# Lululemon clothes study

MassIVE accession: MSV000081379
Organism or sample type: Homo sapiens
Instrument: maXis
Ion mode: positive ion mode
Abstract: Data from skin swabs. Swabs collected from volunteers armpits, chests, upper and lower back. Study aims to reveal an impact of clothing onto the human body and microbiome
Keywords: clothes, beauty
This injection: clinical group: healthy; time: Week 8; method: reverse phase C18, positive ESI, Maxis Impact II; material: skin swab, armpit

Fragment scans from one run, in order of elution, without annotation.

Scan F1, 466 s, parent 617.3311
m/z:
617.3298,497.3864,371.2373,173.1303,129.0679,240.0914,101.1032,195.1225,335.1949,501.2916,327.2144,343.1277,193.1385,117.0923,513.3801,353.0703,427.3440,228.1356,398.3480,529.2687,537.4006,596.4308,614.5369,211.0896,383.2158,537.4396,225.1644,250.1996
Relative:
100,14,12,12,11,11,10,10,10,10,10,10,9,9,9,9,9,8,8,8,8,8,8,8,8,8,7,7

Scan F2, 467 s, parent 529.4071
m/z:
529.4072,449.3839,450.3814,425.3333,366.2468,191.1785,217.0363,170.9727,269.1431,385.9300,511.3020,223.2054,412.2354,177.1096,111.0816,215.1013,310.1725,329.1951,441.6734,527.3764,259.0398,489.3912,450.1174,474.0802
Relative:
100,41,15,13,12,12,11,10,10,10,10,9,9,9,8,8,7,7,7,7,6,6,4,3

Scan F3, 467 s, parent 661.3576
m/z:
661.3582,541.4116,494.3954,309.2262,557.4045,496.3279,546.3450,543.4354,164.8672,654.1718,233.1713,542.4067,101.0992,239.0885,659.4133,115.0733,283.1069,395.1707,600.1523,457.1371,309.1001,417.2319,583.8911,177.1706,452.3680,185.1308,339.0929,621.3785
Relative:
100,12,10,9,9,9,9,8,8,8,8,8,7,7,7,7,7,7,7,7,6,6,6,6,6,6,6,6

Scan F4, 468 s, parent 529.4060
m/z:
529.4096,449.3856,163.9123,97.1047,527.3492,134.0910,450.3914,526.8645,189.1683,249.0701,240.2829,339.2947,133.0826,511.3923,239.1605,269.0615,195.1810,157.0956,455.7332,240.1008,307.2474,191.1758,228.1176,482.1754,491.3891,372.8700,480.4584,509.3767
Relative:
100,26,26,25,25,24,23,23,21,21,21,19,19,17,17,17,16,14,14,14,14,13,13,13,13,12,12,12

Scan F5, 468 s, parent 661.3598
m/z:
661.3555,541.4019,542.4062,628.3331,543.4139,471.3828,147.0984,407.3053,259.1809,301.2173,141.0890,239.0904,657.3441,658.5240,293.9789,333.1964,215.0197,283.1119,542.3400,581.3965,199.1545,419.3174,493.2936,503.3271,507.2530,575.3189,600.2062,230.0467
Relative:
100,16,12,9,8,8,7,6,6,6,6,6,6,6,6,6,5,5,5,5,5,5,5,5,5,5,5,5

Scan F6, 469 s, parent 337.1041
m/z:
337.1029,277.8672,335.1826,335.2220,335.1402,307.2682,219.8737,321.8546,302.8231
Relative:
100,16,16,14,13,12,10,10,10

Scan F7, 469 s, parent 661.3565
m/z:
661.3561,541.4054,621.4033,347.2717,186.1238,153.0754,221.1365,411.3947,581.4040,145.1197,159.1414,659.3621,287.1961,433.1974,541.3535,658.5135,151.1180,238.0806,193.1247,209.0921,233.1713,483.3566,659.4593,191.1124,409.2648,239.0865,487.3227,317.1345
Relative:
100,17,8,7,7,6,6,6,6,6,6,6,6,6,6,6,5,5,5,5,5,5,5,5,5,5,5,4

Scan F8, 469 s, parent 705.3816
m/z:
705.3839,585.4337,703.4993,586.4346,310.1233,428.2502,703.5310,530.4358,672.8901,270.3042,288.0641,371.1644,477.3900,174.1012,288.1486,163.1152,259.0815,306.2393,159.1163,625.5007,251.1234,702.3885,703.7034,216.9043,277.8971,321.1368,407.1845,475.3384
Relative:
100,13,13,9,8,8,8,8,8,7,7,7,7,6,6,6,6,6,6,6,5,5,5,5,5,5,5,5

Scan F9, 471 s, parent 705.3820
m/z:
705.3822,585.4305,404.2798,281.1064,251.0979,173.1563,137.0961,390.2175,193.0664,233.1497,109.0632,221.1688,346.2070,587.4405,269.0252,583.9482,703.4847,405.2960,702.5514,432.3766,586.4343,601.6112,671.0103,687.4941,703.4157,287.1350,465.3268,689.7099
Relative:
100,15,6,6,5,5,5,5,5,5,5,5,5,5,4,4,4,4,4,4,4,4,4,4,4,4,4,4

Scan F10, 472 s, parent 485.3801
m/z:
485.3810,162.9093,195.1171,107.0698,195.1504,363.1893,151.0912,161.1021,240.2675,483.3308,464.1943,442.3353,482.6874,405.3549,293.2965,387.1637,445.3308,469.3832,309.2825,465.4050,273.2131,284.8152,482.3899,483.3789,209.1182,367.1395,425.6910,352.9995
Relative:
100,12,11,11,11,11,10,9,9,9,9,9,8,8,7,7,7,7,7,7,7,7,7,7,6,6,6,4

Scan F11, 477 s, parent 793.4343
m/z:
793.4351,673.4882,674.4598,674.5076,355.1837,465.3443,175.1327,789.4734,114.0926,692.9987,219.1154,692.5057,779.5281,101.0410,525.3795,117.0901,621.1102,257.0020,501.3270,395.1982,744.1644,218.9268,283.0900,337.1226,537.4947,673.3341,193.0859,337.1519
Relative:
100,23,17,17,17,15,14,13,12,12,11,11,11,11,11,10,10,9,9,8,8,8,8,8,8,8,8,8

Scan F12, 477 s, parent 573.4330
m/z:
573.4329,536.9918,261.1499,341.0429,459.1319,397.1763,389.3176,435.1270,185.1281,457.3798,177.1070,433.7074,515.4713,103.0750,259.1328,401.3984,427.3440,439.0990,179.0816,411.3261,443.0305,157.1080,174.1642,360.2990,505.3349,291.2093,337.1271,370.1675
Relative:
100,12,10,10,9,8,8,8,8,8,7,7,7,7,7,7,7,7,7,7,7,6,6,6,6,6,6,6

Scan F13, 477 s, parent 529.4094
m/z:
529.4057,527.3873,233.0709,145.1005,95.0861,284.1399,504.8784,255.1060,257.0180,392.3136,475.2646,508.5363,527.4390,449.3783,385.3394,526.6332,497.0602,312.2980,227.0240,442.7119,526.4667,527.8979,105.0741,502.7953,526.0646,295.0553,524.3121
Relative:
100,13,10,9,9,9,9,8,7,7,7,7,7,7,6,6,6,6,5,5,5,5,4,4,4,3,3

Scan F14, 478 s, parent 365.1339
m/z:
365.1345,213.1605,159.1188,363.1055,244.1041,363.2346,184.8924,333.2471,111.1152,305.2538,121.8306,163.9428
Relative:
100,25,24,22,21,19,18,15,14,13,5,5

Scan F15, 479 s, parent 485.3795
m/z:
485.3781,173.1526,99.0391,228.2194,115.1115,174.1587,190.9057,215.1915,123.1131,239.1538,244.1566,117.0900,146.0999,184.0752,327.8409,232.1958,467.3070,338.3775,231.1621,426.3188,420.2467,175.1562,304.3806,468.4463,173.2060
Relative:
100,20,18,17,16,15,15,15,12,12,12,12,12,11,11,10,10,9,9,9,8,6,5,5,5

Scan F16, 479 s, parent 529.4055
m/z:
529.4058,205.0511,93.0675,190.1662,147.1175,133.0849,161.1320,299.0569,121.0667,249.1891,256.2647,284.1528,337.1112,224.1373,239.1230,485.2974,189.0885,203.1052,527.6682,184.8921,342.3344,233.0614,307.2432,419.2879,449.3794,255.1374,309.2047,495.8391
Relative:
100,21,20,19,17,17,17,17,16,16,15,15,15,14,14,14,13,13,13,12,12,12,12,12,12,11,11,11

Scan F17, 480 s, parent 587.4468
m/z:
587.4499,425.3461,231.1197,459.2805,213.1107,257.2603,109.0611,316.9035,372.0505,389.9970,566.3678,113.0547,471.3343,527.3892,570.4557,277.1104,472.7404,585.3298,121.1017,283.2606,262.2448,585.4188,283.1768,385.3584,585.2816,432.3143,333.1884,561.6336
Relative:
100,18,16,13,13,13,12,12,12,12,10,10,10,10,10,9,9,9,9,8,8,8,8,8,8,7,6,6

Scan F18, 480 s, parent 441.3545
m/z:
441.3525,439.4989,111.1193,376.3733,438.5036,385.3079,257.2286,384.6984,424.8936,425.3386,356.9310,402.7000,424.4462,439.3283,184.8869,267.1992,312.2978,439.2531,297.2554,124.1206,143.1114,239.1818,305.0031,346.7781,421.1295,438.9986,216.1071,243.1217
Relative:
100,77,24,22,22,21,20,20,19,19,18,18,18,18,16,16,16,16,15,15,14,14,14,13,12,12,11,11

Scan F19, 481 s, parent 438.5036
m/z:
438.5013,250.1869,115.1159,214.2667,135.1167,384.1088,419.3766,134.0724,177.1148,420.3411,223.0922,243.2086,383.3247,331.1996,361.3277,420.3737,421.3584,293.2995,346.2628,430.8791
Relative:
100,23,20,15,15,15,13,12,12,12,12,12,11,11,11,11,9,8,8,7

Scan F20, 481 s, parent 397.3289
m/z:
397.3288,111.0808,346.0331,260.0374,178.9909,352.3959,226.9518,296.3016,350.3437,382.4185,302.1302,98.1080,151.0127,255.1567,368.2005,352.1650,382.3895,393.1737,161.1322
Relative:
100,49,27,26,24,24,22,21,21,21,19,18,18,18,17,16,14,14,13

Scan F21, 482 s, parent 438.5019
m/z:
438.5047,259.2831,419.2637,313.1570,375.2304,191.2003,393.2328,230.1944,279.0866,137.1288,435.4048
Relative:
100,28,26,24,19,19,19,15,14,8,7

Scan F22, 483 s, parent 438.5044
m/z:
438.5017,189.1651,99.1144,267.1989,231.1651,146.9701,367.7951,187.1410,408.2936,436.3483,422.2045,228.0539,287.2293,299.1189,271.3163,235.2188,175.1456,254.2093,419.3368,221.9927,436.4065,229.8650
Relative:
100,21,18,18,17,17,17,15,15,15,14,14,14,14,13,12,11,11,10,6,5,4

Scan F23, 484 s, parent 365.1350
m/z:
365.1363,324.1230,239.1230,305.1662,257.0495,346.1549,363.2870,340.9540,107.0840
Relative:
100,27,25,22,19,18,17,16,5

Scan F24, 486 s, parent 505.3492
m/z:
505.3476,291.1888,99.1205,280.1524,98.1041,247.0844,313.2734,169.0640,263.1521,438.8777,280.2924,432.1160,89.0581,479.2408,201.1321,481.2650,346.7930,359.1619,225.0508,487.0016,503.3891,312.2450,451.1529
Relative:
100,26,21,21,20,20,19,19,19,19,16,16,14,14,14,14,13,13,12,12,11,10,10

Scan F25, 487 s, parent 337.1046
m/z:
337.1035,99.0453,264.8997,312.0377,277.2137,222.1030,293.9208,223.0954
Relative:
100,21,18,18,16,15,14,12

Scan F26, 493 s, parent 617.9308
m/z:
617.9349,609.9116,525.3022,133.0847,89.0589,615.4379,380.2859,298.1834,166.0866,497.4023,161.1045,297.3174,578.3990,610.3971,134.0874,200.1083,295.6920,571.4037,597.3991,609.4280,615.9498,119.0528,513.4433,113.1279,175.1328,217.0979,222.1475,515.2996
Relative:
100,79,67,66,56,56,54,51,50,50,49,49,49,49,47,47,47,47,47,47,47,44,44,43,43,41,41,41

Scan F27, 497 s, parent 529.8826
m/z:
521.3653,177.1113,529.8837,341.3380,521.4422,323.2703,254.1414,521.3240,111.1192,358.7841,377.2137,97.1004,133.0774,188.1039,239.1445,526.9638,222.1351,277.0175,289.1606,369.2592,254.1014,254.2919,157.1201,167.2045,210.1239,395.2213,524.3065,298.1621
Relative:
100,96,86,84,84,80,75,73,68,66,66,59,59,59,55,55,54,54,54,52,50,50,48,48,48,48,48,46

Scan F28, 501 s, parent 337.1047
m/z:
337.1043,188.9741,335.1842,93.0717,113.0551,321.3187,102.0648,111.1154,256.2624,335.2173,334.8929
Relative:
100,26,23,20,17,15,13,13,11,11,11

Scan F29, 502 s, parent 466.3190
m/z:
466.3174,193.1223,166.0869,333.1822,95.0824,377.1976,271.2058,89.0601,438.2072,442.3231,195.1256,291.2234,171.0276,285.7910,422.8405,437.2281,315.2052,329.1920
Relative:
100,35,31,27,26,25,22,21,21,21,19,17,17,17,17,16,14,7

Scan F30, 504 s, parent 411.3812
m/z:
109.1013,396.4173,127.1123,173.1353,395.3687,159.1163,396.3781,171.1342,133.1012,215.1745,167.1122,135.1169,151.1107,213.1751,273.2195,214.1678,409.3334,175.0986,211.1475,219.1745,165.1461,177.1044,393.3729,199.1461,257.0437,353.3062,365.2910,394.3715
Relative:
100,62,56,39,29,27,27,26,25,24,24,23,23,23,23,21,21,20,19,19,18,18,18,17,17,17,17,16
